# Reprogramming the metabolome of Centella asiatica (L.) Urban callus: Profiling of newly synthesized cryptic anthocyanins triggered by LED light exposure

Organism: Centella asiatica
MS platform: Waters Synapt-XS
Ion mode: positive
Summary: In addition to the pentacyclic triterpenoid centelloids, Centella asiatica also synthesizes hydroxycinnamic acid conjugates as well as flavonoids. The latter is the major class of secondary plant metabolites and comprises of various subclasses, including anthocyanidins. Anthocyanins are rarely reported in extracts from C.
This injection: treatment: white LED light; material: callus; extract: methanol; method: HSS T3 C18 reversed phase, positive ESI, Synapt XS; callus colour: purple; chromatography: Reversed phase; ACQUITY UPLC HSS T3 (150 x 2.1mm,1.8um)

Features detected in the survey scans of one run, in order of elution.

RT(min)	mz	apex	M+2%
8.26	334.206	3.3e2	-
8.26	371.155	2.3e2	-
8.26	460.226	5.9e2	-
8.26	391.136	5.7e2	-
8.26	153.142	2.1e2	-
8.26	308.121	3.2e2	-
8.26	334.211	3.1e2	-
8.26	475.212	2.2e2	-
8.26	186.073	2.1e2	-
8.27	506.213	3.1e2	-
8.27	475.191	2.5e2	-
8.27	443.193	3.3e2	-
8.27	224.147	3.0e2	-
8.27	475.204	2.8e2	-
8.27	309.235	2.6e2	-
8.27	438.240	2.3e2	-
8.27	346.176	2.2e2	-
8.28	354.318	2.9e2	-
8.29	494.192	2.5e2	-
8.29	480.235	2.0e2	-
8.30	247.190	3.1e2	-
8.30	326.238	2.3e2	-
8.30	404.206	2.2e2	-
8.30	466.228	3.9e2	-
8.30	171.164	3.4e2	-
8.31	170.134	4.4e2	-
8.31	445.209	6.4e2	-
8.31	405.210	4.2e2	-
8.31	188.145	4.2e2	-
8.31	187.147	2.0e2	-
8.32	403.197	6.6e2	-
8.32	386.211	4.2e2	-
8.32	480.215	4.2e2	-
8.32	447.223	2.5e2	-
8.32	428.251	2.1e2	-
8.33	396.221	5.3e2	-
8.33	334.207	3.5e2	-
8.33	227.160	6.0e2	-
8.33	280.128	2.4e2	-
8.34	209.149	5.6e2	-
8.34	354.318	2.5e2	-
8.35	484.247	2.0e2	-
8.35	439.260	3.7e2	-
8.36	247.187	3.6e2	-
8.36	506.210	3.3e2	-
8.36	200.008	3.0e2	-
8.37	506.220	4.5e2	-
8.37	409.208	3.6e2	-
8.37	426.235	4.6e2	-
8.37	165.105	2.2e2	-
8.38	354.318	2.8e2	-
8.38	459.232	2.1e2	-
8.38	537.233	2.4e2	-
8.38	279.196	5.9e2	-
8.39	381.213	4.5e2	-
8.39	289.188	2.5e2	-
8.39	484.226	2.5e2	-
8.40	425.244	3.1e2	-
8.40	447.226	3.4e2	-
8.42	390.236	5.5e2	-
8.42	529.253	4.6e2	-
8.42	200.007	3.4e2	-
8.42	224.151	2.7e2	-
8.42	158.976	2.5e2	-
8.42	415.186	2.4e2	-
8.43	457.229	6.2e2	-
8.43	209.148	5.4e2	-
8.43	426.178	5.2e2	-
8.43	401.197	2.3e2	-
8.43	457.223	6.6e2	-
8.43	415.164	2.2e2	-
8.43	389.173	2.1e2	-
8.43	280.122	3.6e2	-
8.43	480.207	2.6e2	-
8.44	302.199	3.8e2	-
8.44	301.165	3.0e2	-
8.44	252.195	2.5e2	-
8.44	419.231	2.4e2	-
8.44	194.138	2.2e2	-
8.44	389.207	2.0e2	-
8.45	480.216	2.6e2	-
8.45	194.135	2.6e2	-
8.45	327.247	2.3e2	-
8.45	171.159	3.0e2	-
8.45	438.237	2.4e2	-
8.46	454.267	2.0e2	-
8.47	354.321	2.6e2	-
8.47	849.412	2.0e2	32
8.47	425.248	2.4e2	-
8.47	231.071	2.1e2	-
8.48	224.151	3.0e2	-
8.48	387.167	2.9e2	-
8.48	425.238	2.7e2	-
8.48	445.216	2.3e2	-
8.48	353.205	2.3e2	-
8.48	317.149	2.2e2	-
8.48	353.191	2.5e2	-
8.48	299.144	2.8e2	-
8.48	249.082	2.0e2	-
8.49	171.165	2.4e2	-
8.49	338.235	2.4e2	-
8.49	299.138	2.5e2	-
8.50	317.156	2.7e2	-
8.50	338.241	3.5e2	-
8.50	399.162	3.2e2	-
8.50	461.246	2.3e2	-
8.50	194.137	2.1e2	-
8.51	327.250	2.1e2	-
8.51	445.207	2.5e2	-
8.51	425.252	2.6e2	-
8.52	499.169	4.4e2	-
8.53	522.270	2.2e2	-
8.53	360.226	4.6e2	-
8.53	181.103	4.1e2	-
8.53	943.410	3.7e2	20
8.53	443.196	5.4e2	-
8.55	243.135	2.9e2	-
8.56	377.157	4.0e2	-
8.56	439.264	2.4e2	-
8.56	447.230	2.6e2	-
8.57	469.155	2.4e2	-
8.58	650.293	2.0e2	-
8.58	425.245	3.0e2	-
8.58	280.125	2.8e2	-
8.58	388.151	2.6e2	-
8.59	455.159	6.8e2	-
8.59	369.133	3.7e2	-
8.59	187.141	2.3e2	-
8.59	337.256	2.1e2	-
8.59	177.071	3.6e2	-
8.59	566.245	2.3e2	-
8.60	437.150	5.2e2	-
8.60	195.082	5.1e2	-
8.60	431.199	2.8e2	-
8.60	477.147	2.7e2	-
8.61	195.084	6.2e2	-
8.61	437.269	2.4e2	-
8.61	432.322	5.8e2	-
8.61	460.186	2.6e2	-
8.61	480.287	2.6e2	-
8.61	425.149	2.1e2	-
8.61	439.259	2.5e2	-
8.62	410.237	6.2e2	-
8.62	171.166	2.5e2	-
8.62	417.218	2.5e2	-
8.62	412.253	2.0e2	-
8.62	467.136	2.0e2	-
8.62	326.239	2.0e2	-
8.63	415.198	6.8e2	-
8.63	722.194	5.3e2	-
8.63	722.219	4.5e2	-
8.63	723.209	3.3e2	-
8.63	365.287	2.2e2	-
8.63	200.007	2.5e2	-
8.63	428.174	2.5e2	-
8.63	357.187	2.4e2	-
8.63	517.281	2.0e2	-
8.64	309.234	5.9e2	-
8.64	452.168	4.0e2	-
8.64	426.230	4.0e2	-
8.65	409.198	2.3e2	-
8.66	194.137	2.6e2	-
8.66	447.158	3.1e2	-
8.66	411.179	3.3e2	-
8.66	354.317	2.8e2	-
8.67	224.149	3.3e2	-
8.67	360.226	4.0e2	-
8.67	179.087	2.2e2	-
8.69	327.245	2.7e2	-
8.69	447.170	2.6e2	-
8.69	567.329	2.9e2	-
8.69	187.144	2.6e2	-
8.69	409.207	4.3e2	-
8.69	391.193	2.7e2	-
8.69	447.221	2.1e2	-
8.70	191.010	2.5e2	-
8.70	470.212	4.8e2	-
8.70	309.102	2.4e2	-
8.70	459.235	2.0e2	-
8.71	193.105	3.4e2	-
8.71	393.152	2.1e2	-
8.71	411.170	4.7e2	-
8.71	475.208	4.0e2	-
8.71	306.168	2.1e2	-
8.72	415.197	3.7e2	-
8.72	410.238	3.0e2	-
8.72	295.120	2.6e2	-
8.72	360.222	3.8e2	-
8.73	379.137	5.8e2	-
8.75	187.147	2.1e2	-
8.76	290.113	4.9e2	-
8.76	249.084	3.0e2	-
8.76	200.008	2.7e2	-
8.76	404.193	2.1e2	-
8.76	231.070	3.2e2	-
8.76	209.152	2.1e2	-
8.77	171.163	3.0e2	-
8.77	459.221	2.6e2	-
8.78	479.126	3.8e2	-
8.78	354.316	2.9e2	-
